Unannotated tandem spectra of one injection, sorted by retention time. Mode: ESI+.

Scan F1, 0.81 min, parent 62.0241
strong (>30%): 60.5112
medium (5-30%): 50.9883 53.0181
weak (<5%): 55.5137 58.9994

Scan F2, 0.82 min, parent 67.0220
strong (>30%): 56.9651
medium (5-30%): 50.9895 60.5129
weak (<5%): 53.0190 60.9590 65.0395

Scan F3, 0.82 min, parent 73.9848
strong (>30%): 56.9646
medium (5-30%): 50.9880 51.0595 56.0489 56.0575 60.5117 61.0122 65.0405 67.0537 67.5225
weak (<5%): 53.5178 57.0322 58.0292 59.0350

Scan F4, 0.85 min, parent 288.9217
strong (>30%): 90.9752 220.9330
medium (5-30%): 220.2605 288.9190
weak (<5%): 106.9502

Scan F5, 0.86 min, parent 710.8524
strong (>30%): 226.9517 242.9248 362.9259 378.9031 430.9133 446.8874 498.9023 566.8897 634.8747 702.8618
medium (5-30%): 514.8785 582.8616 650.8536 710.8481

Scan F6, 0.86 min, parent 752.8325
strong (>30%): 242.9253 258.8998 378.8998 430.9168 446.8868 650.8495 702.8624 718.8356 752.8335
medium (5-30%): 226.9510 514.8767 566.8893 582.8640 616.8119

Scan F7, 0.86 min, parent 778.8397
strong (>30%): 226.9515 242.9252 362.9275 378.9002 430.9152 446.8893 498.9063 566.8854 634.8776 650.8517 702.8559 718.8379 770.8553 778.8371

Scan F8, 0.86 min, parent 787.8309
strong (>30%): 651.8560 787.8290
medium (5-30%): 242.9268 378.9005 430.9125 446.8867 447.8889 514.8738 515.8801 582.8618 583.8680 650.8543 718.8387 719.8442

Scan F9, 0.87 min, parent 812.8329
strong (>30%): 812.8370
medium (5-30%): 226.9525 242.9257 362.9270 378.9002 430.9141 446.8889 566.8912 582.8741 634.8794 702.8703 718.8426 770.8557 786.8207

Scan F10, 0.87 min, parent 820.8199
strong (>30%): 242.9244 820.8165
medium (5-30%): 226.9514 258.8986 378.9014 430.9110 446.8871 462.8608 582.8580 650.8463 666.8323 718.8404 770.8506 786.8326

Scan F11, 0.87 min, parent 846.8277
strong (>30%): 846.8262
medium (5-30%): 226.9515 242.9253 362.9283 430.9130 446.8874 498.9011 566.8912 702.8652 718.8378 770.8312 770.8546 812.8461 838.8401

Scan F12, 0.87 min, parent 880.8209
strong (>30%): 880.8190
medium (5-30%): 226.9522 242.9248 362.9288 378.9021 430.9105 514.8730 582.8624 702.8622 718.8323 770.8454 838.8456
weak (<5%): 812.8275 854.8140

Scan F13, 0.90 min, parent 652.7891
strong (>30%): 560.7632 606.7288 606.7648
medium (5-30%): 470.7959 538.7800 570.7073 583.7469 588.7188
weak (<5%): 452.7839 492.7773 629.7729

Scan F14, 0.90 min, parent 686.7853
strong (>30%): 594.7365 617.7197 617.7458 640.6714 640.7193 640.7635 663.7141
medium (5-30%): 488.7595 550.7504 552.7410 571.7277 572.7239 663.6802 663.7687

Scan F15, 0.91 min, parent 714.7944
strong (>30%): 622.7043 622.7404 668.7535
medium (5-30%): 554.7546 554.7960 576.7368
weak (<5%): 486.7660 486.8054 600.8065 604.6918 645.7034 668.6505 668.6995 691.6770

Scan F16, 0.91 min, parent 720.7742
strong (>30%): 628.7117 674.7174 674.7550
medium (5-30%): 524.8108 560.7652 606.7263 606.7707 622.7869 628.7535 651.7222 684.6536 702.6688 720.7646
weak (<5%): 682.7220

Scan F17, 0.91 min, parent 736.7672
strong (>30%): 638.7582 644.6840 644.7177 690.6882 690.7264
medium (5-30%): 540.7822 576.7390 622.7416 667.7020 700.6245 718.6536
weak (<5%): 638.6722 687.7068 698.6978

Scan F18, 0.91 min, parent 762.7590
strong (>30%): 670.6890 693.6760 716.6801 716.7142 726.6845
medium (5-30%): 618.6913 662.6396 664.7519 670.6224 672.6620 690.6595 708.6689 739.6546 744.5964

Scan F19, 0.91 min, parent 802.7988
strong (>30%): 686.6948 704.7029 710.7109
medium (5-30%): 606.7297 668.6824 753.6948 756.6207 766.6572 784.6669
weak (<5%): 650.6696 733.6849 761.6409 764.6481 783.6597

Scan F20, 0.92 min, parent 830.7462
strong (>30%): 732.7022 748.6676 784.6431 794.6422 812.6568
medium (5-30%): 732.6337 758.6448 775.6741 789.6779 794.6649 794.7026 811.6714 812.6241 812.6783

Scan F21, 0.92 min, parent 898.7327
strong (>30%): 702.7037 751.7263 800.6750 800.7094 824.6681 849.6737 862.6245 862.6423
medium (5-30%): 702.7485 702.7617 751.7019 844.6204 862.5908 862.6765

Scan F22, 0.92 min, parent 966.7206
strong (>30%): 672.7130 770.6757 770.7045 819.7054 868.6450 868.6761 917.6669
medium (5-30%): 476.8476 574.8297 672.7739 721.7083 769.7109 818.6927 868.7303

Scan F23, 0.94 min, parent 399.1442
strong (>30%): 180.9033 250.0924 282.8515 300.8617
medium (5-30%): 136.0597 158.9209 278.8801 298.0984 380.8297 399.1459
weak (<5%): 164.9297 260.8693 264.0901 362.8198

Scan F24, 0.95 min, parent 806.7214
strong (>30%): 218.9424 414.8974
medium (5-30%): 316.9202 512.8741 610.8504
weak (<5%): 120.9651 708.8263

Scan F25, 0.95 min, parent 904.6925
strong (>30%): 414.8974 610.8508
medium (5-30%): 218.9428 316.9204 512.8733 708.8268
weak (<5%): 806.8056

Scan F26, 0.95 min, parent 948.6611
strong (>30%): 458.8625 556.8394 654.8178 752.7922
medium (5-30%): 360.8837 752.7244 850.7739
weak (<5%): 262.9078 654.7057 654.7461

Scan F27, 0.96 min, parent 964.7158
strong (>30%): 474.8348 572.8102 670.7864 768.7645
medium (5-30%): 376.8585 768.6760 866.6522 866.7468
weak (<5%): 670.7101 768.6526

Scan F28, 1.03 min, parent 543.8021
strong (>30%): 347.8511 445.8284
medium (5-30%): 249.8753

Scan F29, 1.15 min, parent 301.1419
strong (>30%): 283.0501 285.0479 301.1421
weak (<5%): 218.9294 245.0800 246.9190 250.9889 252.9835 259.8750 259.9563 264.9304 267.0182 269.0173

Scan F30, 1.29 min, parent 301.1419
strong (>30%): 283.0490 285.0474 301.1417
medium (5-30%): 267.0168 269.0165
weak (<5%): 236.8553 250.9855 252.9852 264.9266 284.0509

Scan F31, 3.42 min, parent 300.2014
strong (>30%): 219.1227 282.0524 284.0494
medium (5-30%): 87.0440 268.0175 282.1926 300.2023
weak (<5%): 131.0709 237.1313 239.1488 251.9865 266.0225 283.0496 283.1777

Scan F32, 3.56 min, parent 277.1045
strong (>30%): 277.1075
medium (5-30%): 235.1676 259.0826 259.1168
weak (<5%): 156.8901 157.0538 169.0862 173.8685 179.1095 189.0444 217.8573 231.0614 235.9593 258.8863

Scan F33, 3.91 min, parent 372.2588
strong (>30%): 268.0009 327.2030 356.0687 372.2604
medium (5-30%): 133.0859 177.1113 267.0000 311.1669 337.1498 355.1560
weak (<5%): 73.0466 89.0581 99.0426 161.0468

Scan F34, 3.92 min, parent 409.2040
strong (>30%): 409.2043
medium (5-30%): 391.1340 391.1949
weak (<5%): 261.0404 291.0495 291.1398

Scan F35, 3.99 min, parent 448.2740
strong (>30%): 395.2276 448.2751
medium (5-30%): 87.0438 131.0694 219.1230 307.1753
weak (<5%): 89.0595 113.0597 133.0858 175.0971 177.1110 201.1120 289.1643 430.2708

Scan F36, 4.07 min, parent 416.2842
strong (>30%): 355.1970 371.2293 399.1865 416.2876
medium (5-30%): 99.0438 133.0842 161.0816 177.1139 249.1298 337.1856 381.1756 398.2360 399.2576
weak (<5%): 399.3546

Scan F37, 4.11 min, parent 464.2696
strong (>30%): 464.2694
medium (5-30%): 131.0698 133.0860 175.0979 195.1241 219.1227 263.1077 263.1541 327.2007 351.2002 393.2146 395.2255 413.2399 429.0946

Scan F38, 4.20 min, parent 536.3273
strong (>30%): 536.3279
medium (5-30%): 281.0511 483.2802
weak (<5%): 87.0430 113.0591 131.0693 133.0853 175.0968 177.1130 219.1214 395.2274 415.0393 503.1064 519.1374

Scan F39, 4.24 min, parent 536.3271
strong (>30%): 483.2839 536.3280
medium (5-30%): 281.0528 415.0341 503.1082 519.1428
weak (<5%): 113.0589 131.0714 133.0855 201.1141 219.1206 221.0837 341.0204 465.2781

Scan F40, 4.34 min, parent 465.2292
strong (>30%): 465.2326
medium (5-30%): 447.1826
weak (<5%): 393.1813 447.1409 447.2111

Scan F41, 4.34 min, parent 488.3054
strong (>30%): 488.3058
medium (5-30%): 425.2399 443.2580 471.2392
weak (<5%): 99.0437 117.0554 133.0860 219.1250 239.1451 407.1891 427.2263 443.2878 453.2261 471.2060

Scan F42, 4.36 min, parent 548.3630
strong (>30%): 548.3668
medium (5-30%): 503.3100 531.3404
weak (<5%): 133.0892 177.1133 191.0927 371.2352 487.2937 495.2486 495.2805 512.2637 513.2817 530.2849 530.3242

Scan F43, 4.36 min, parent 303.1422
strong (>30%): 303.1422
medium (5-30%): 203.1042 211.0609 227.0946 285.1340
weak (<5%): 159.1219 181.0865 183.0662 193.0472 209.0829 221.1175 231.1030 249.1159 267.1209

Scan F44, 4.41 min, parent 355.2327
strong (>30%): 355.2377
medium (5-30%): 89.0590 133.0856 267.0042 312.2174 337.1310 337.2265
weak (<5%): 73.0468 99.0848 116.0784 177.1200 239.1475 294.1981 333.1957

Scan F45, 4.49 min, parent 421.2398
strong (>30%): 421.2345
medium (5-30%): 403.2090
weak (<5%): 377.2174 385.1904 391.1266 403.2546

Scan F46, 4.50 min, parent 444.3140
strong (>30%): 363.2181 399.2582 409.2071 427.2168 444.3145
medium (5-30%): 127.0760 133.0874 177.1116 275.1669 319.1956 341.1758 365.1771 383.1888 391.1947

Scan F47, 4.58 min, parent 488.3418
strong (>30%): 443.2864 488.3429
medium (5-30%): 133.0861 177.1125 409.2077 415.2580 427.2176 435.2262 443.2486 453.2322 471.2433
weak (<5%): 127.0742 327.2043 365.1808

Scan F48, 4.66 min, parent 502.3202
strong (>30%): 502.3223
medium (5-30%): 439.2554 457.2654 467.2513 467.2848
weak (<5%): 127.0747 133.0851 177.1125 307.1744 395.2327 467.2143 484.2845 485.2233 485.2575

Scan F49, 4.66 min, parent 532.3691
strong (>30%): 487.3154 532.3680
medium (5-30%): 453.2344 459.2849 469.2958 471.2403 497.2571 497.3015 515.2759
weak (<5%): 133.0862 177.1120 371.2301 479.2386 530.7296

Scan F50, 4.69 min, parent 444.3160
strong (>30%): 399.2593 444.3153
medium (5-30%): 133.0857 409.2072 427.2154 427.2535
weak (<5%): 143.1058 205.1064 231.1588 249.1707 337.2234 381.2129 391.2367 409.2444

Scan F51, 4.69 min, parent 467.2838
strong (>30%): 133.0861 175.0971 177.1148 217.1438 221.1371 305.1969 409.1466 423.2314
medium (5-30%): 89.0592 173.1201 261.1692 365.1305 421.1773 449.2283

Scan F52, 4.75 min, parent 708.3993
strong (>30%): 691.3823 708.4013
medium (5-30%): 647.3521 663.3539 663.3948 673.3732
weak (<5%): 89.0600 133.0873 177.1109 629.3317 645.1595 647.3066 691.3412

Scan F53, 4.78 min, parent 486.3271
strong (>30%): 486.3320
medium (5-30%): 99.0442 115.0733 351.1950 410.2197 423.2592 443.2894 451.2217 451.2657 465.2614 465.2776 468.2510 468.2963 469.2307

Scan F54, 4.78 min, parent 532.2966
strong (>30%): 487.3092 532.2983
medium (5-30%): 497.2621 515.2734
weak (<5%): 133.0859 177.1119 327.2018 439.2560 453.2322 469.2995 479.2477 515.3054

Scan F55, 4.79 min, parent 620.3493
strong (>30%): 575.3684 620.3472
medium (5-30%): 541.2831 559.2897 567.2808 585.3174 602.3262 603.3244
weak (<5%): 133.0860 459.2841 539.3040 557.3423 559.3199 603.3562

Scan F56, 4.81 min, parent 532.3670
strong (>30%): 487.3108 532.3685
medium (5-30%): 497.2592 515.2705 515.3056
weak (<5%): 133.0858 177.1121 469.3017 497.2949

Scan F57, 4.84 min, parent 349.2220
strong (>30%): 89.0581 133.0834 277.0681 331.1719 349.2177
medium (5-30%): 103.0377

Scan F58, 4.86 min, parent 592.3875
strong (>30%): 531.3379 592.3900
medium (5-30%): 495.3023 539.3102 547.3370 574.3826 575.3312 575.3678
weak (<5%): 133.0859 177.1120 265.1632 511.3007 531.3006 575.2915

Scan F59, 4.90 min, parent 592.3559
strong (>30%): 531.3384 575.3641
weak (<5%): 133.0857 513.3274 539.3210 574.3785

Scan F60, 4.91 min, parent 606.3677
strong (>30%): 571.3334 589.3433 606.3699
weak (<5%): 133.0856 201.1144 245.1395 351.1956 395.2295 439.2574 483.2841 527.3082 545.3185 553.2877 588.3635

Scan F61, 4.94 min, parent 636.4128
strong (>30%): 575.3624 636.4086
medium (5-30%): 583.3320 619.3915
weak (<5%): 133.0866 177.1123 309.1944 531.3394 539.3195 555.3372 592.3882 601.3770 618.3859 618.4119

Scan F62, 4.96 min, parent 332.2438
strong (>30%): 251.1649 269.1783 272.8758 332.2410
medium (5-30%): 137.0581 149.0591 211.1344 253.1447 254.8736 261.1170 279.1331 296.1618 315.1437
weak (<5%): 195.1022

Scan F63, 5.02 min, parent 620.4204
strong (>30%): 575.3640 603.3588
medium (5-30%): 133.0860 177.1123
weak (<5%): 231.1587 275.1841 381.2473 531.3383 585.3110 602.3837

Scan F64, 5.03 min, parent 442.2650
strong (>30%): 407.2249 425.2393 442.2654
medium (5-30%): 99.0431 133.0842 177.1104 307.1767 311.1704 311.2082 319.1823 323.1730 379.1940 397.2504 425.2031

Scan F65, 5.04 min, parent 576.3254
strong (>30%): 559.3309
medium (5-30%): 541.3206 576.3219
weak (<5%): 515.3043 531.3362 541.2816

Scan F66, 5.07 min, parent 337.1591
strong (>30%): 337.1576
medium (5-30%): 179.0008 196.0774 262.1189 306.1394
weak (<5%): 99.0433 133.0874 174.0593 218.0954 240.1015 249.0384 293.0735 315.1365 319.1893

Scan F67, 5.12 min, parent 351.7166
strong (>30%): 343.2033
medium (5-30%): 89.0590 133.0851 305.1575 343.7063 349.1827
weak (<5%): 177.1114 217.1063 261.1316 290.1704 315.1782 329.6822

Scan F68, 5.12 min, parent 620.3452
strong (>30%): 603.3574
medium (5-30%): 559.3338 585.3467
weak (<5%): 575.3646

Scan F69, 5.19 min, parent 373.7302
strong (>30%): 365.2178
medium (5-30%): 261.1302 349.1846
weak (<5%): 89.0607 133.0862 173.0808 177.1120 217.1058 275.1824 290.1755 305.1568 321.1860 343.2021 359.2021

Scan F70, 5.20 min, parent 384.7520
strong (>30%): 376.2376
medium (5-30%): 89.0594 133.0852 177.1126 384.7506
weak (<5%): 187.1342 195.1240 239.1494 257.1697 279.1804 283.1767 327.2029 371.2302 376.7387

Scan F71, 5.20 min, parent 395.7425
strong (>30%): 387.2293
medium (5-30%): 89.0599 133.0855 349.1839 387.7318 393.2084 395.7425
weak (<5%): 261.1322 305.1580

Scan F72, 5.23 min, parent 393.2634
strong (>30%): 376.2387 384.7518
medium (5-30%): 89.0592 133.0858 177.1118 376.7414 393.2669
weak (<5%): 143.1069 195.1209 231.1602 283.1745 327.2005 371.2276

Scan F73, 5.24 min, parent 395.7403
strong (>30%): 387.2308
medium (5-30%): 133.0859 349.1857 387.7273 393.2095
weak (<5%): 89.0594 177.1105 217.1046 261.1311 305.1552 365.2144

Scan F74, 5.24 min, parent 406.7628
strong (>30%): 133.0854 398.2506
medium (5-30%): 89.0597 177.1113 371.2294 398.7518 406.7641
weak (<5%): 99.0805 195.1242 221.1382 279.1831 283.1765 301.2000 327.2014

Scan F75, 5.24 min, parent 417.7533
strong (>30%): 409.2416
medium (5-30%): 349.1862 393.2066 417.7513
weak (<5%): 89.0595 133.0859 261.1288 409.7430

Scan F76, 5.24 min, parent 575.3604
strong (>30%): 575.3646
medium (5-30%): 558.3275
weak (<5%): 87.0447 133.0862 177.1122 187.1382 444.2909 539.2589 540.2890 540.3199 557.3109 558.2718

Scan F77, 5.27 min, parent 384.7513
strong (>30%): 133.0853 376.2414
medium (5-30%): 89.0582 103.0375 138.0968 143.1044 177.1154 187.1297 265.1657 283.1173 283.1711 327.1375 359.2222 376.7263

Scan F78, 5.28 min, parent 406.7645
strong (>30%): 398.2519
medium (5-30%): 89.0596 133.0849 177.1132 406.7645
weak (<5%): 195.1229 239.1512 265.1655 279.1786 301.1945 327.2033 371.2254 398.7564

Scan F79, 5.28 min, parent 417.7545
strong (>30%): 409.2419
medium (5-30%): 133.0857 349.1830 393.2086 409.7484 417.7584
weak (<5%): 89.0596 217.1053 261.1325 305.1599 365.2076 387.2314

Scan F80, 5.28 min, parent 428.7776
strong (>30%): 420.2623
medium (5-30%): 89.0582 133.0850 177.1128 221.1391 383.2276 420.7705 428.7824
weak (<5%): 187.1323 208.9514 231.1661 318.9205 319.2159 415.2505

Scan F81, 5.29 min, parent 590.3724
strong (>30%): 573.3101 590.3713
medium (5-30%): 395.2295 467.2947 483.2823 487.3116 555.2980 573.3524
weak (<5%): 133.0843 177.1097 283.1770 305.2009 423.2609 443.2894

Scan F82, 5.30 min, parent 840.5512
strong (>30%): 840.5484
medium (5-30%): 795.4930
weak (<5%): 177.1122 283.1806 734.4688 822.4998 823.4888 823.5192

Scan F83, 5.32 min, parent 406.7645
strong (>30%): 89.0596 133.0849 177.1130 376.7346 390.2413 398.2502 398.7504
medium (5-30%): 99.0463 275.1822 354.2292 359.2163 389.1499 389.1755 406.7634

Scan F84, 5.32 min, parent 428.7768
strong (>30%): 420.2657 428.7778
medium (5-30%): 89.0591 133.0872 177.1116 221.1360 239.1519 323.2032 420.7714
weak (<5%): 231.1584 235.1544 318.9185 371.2234 415.2540

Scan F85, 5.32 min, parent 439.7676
strong (>30%): 431.2561
medium (5-30%): 349.1811 393.2130 431.7566 437.2390 439.7724
weak (<5%): 89.0599 133.0866 217.1040 261.1328 305.1526 312.1909 429.9572 438.2430

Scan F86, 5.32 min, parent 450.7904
strong (>30%): 133.0844 442.2816 450.7945
medium (5-30%): 89.0598 143.1061 177.1111 221.1402 301.2004 351.2528 371.2213 420.2629 433.2086 442.7862
weak (<5%): 102.0673

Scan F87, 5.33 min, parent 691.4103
strong (>30%): 691.4101
medium (5-30%): 673.4045 674.3282
weak (<5%): 133.0853 215.1310 349.1707 365.2055 425.2803 557.3578 689.2879

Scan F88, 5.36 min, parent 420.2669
strong (>30%): 159.0642 367.1702 420.2654
medium (5-30%): 87.0477 89.0607 133.0845 143.1099 177.1143 239.1474 257.0482 303.0387 320.0301 379.0727 411.1903

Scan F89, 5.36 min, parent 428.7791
strong (>30%): 318.9211 411.2166 420.2585
medium (5-30%): 103.0436 117.0546 148.0597 177.1124 187.1382 238.0644 309.1322 317.0540 411.2003 420.7572 428.7753

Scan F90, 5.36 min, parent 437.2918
strong (>30%): 159.0647
medium (5-30%): 420.2632
weak (<5%): 323.2067 419.2142

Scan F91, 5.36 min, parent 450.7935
strong (>30%): 133.0851 420.2635 442.2786 450.7912
medium (5-30%): 89.0585 177.1129 195.1205 231.1581 232.8924 303.0387 354.2259 398.2479 415.2537 442.7830

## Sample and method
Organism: Escherichia coli
Mass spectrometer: TripleTOF 6600
Strain: W3110
Time: 24 h (stationary phase)
Dataset: Multi-omics of E coli W3110 microbeMASST submission
Tags: Lipidome, Metabolome, Growth phase, E. coli W3110
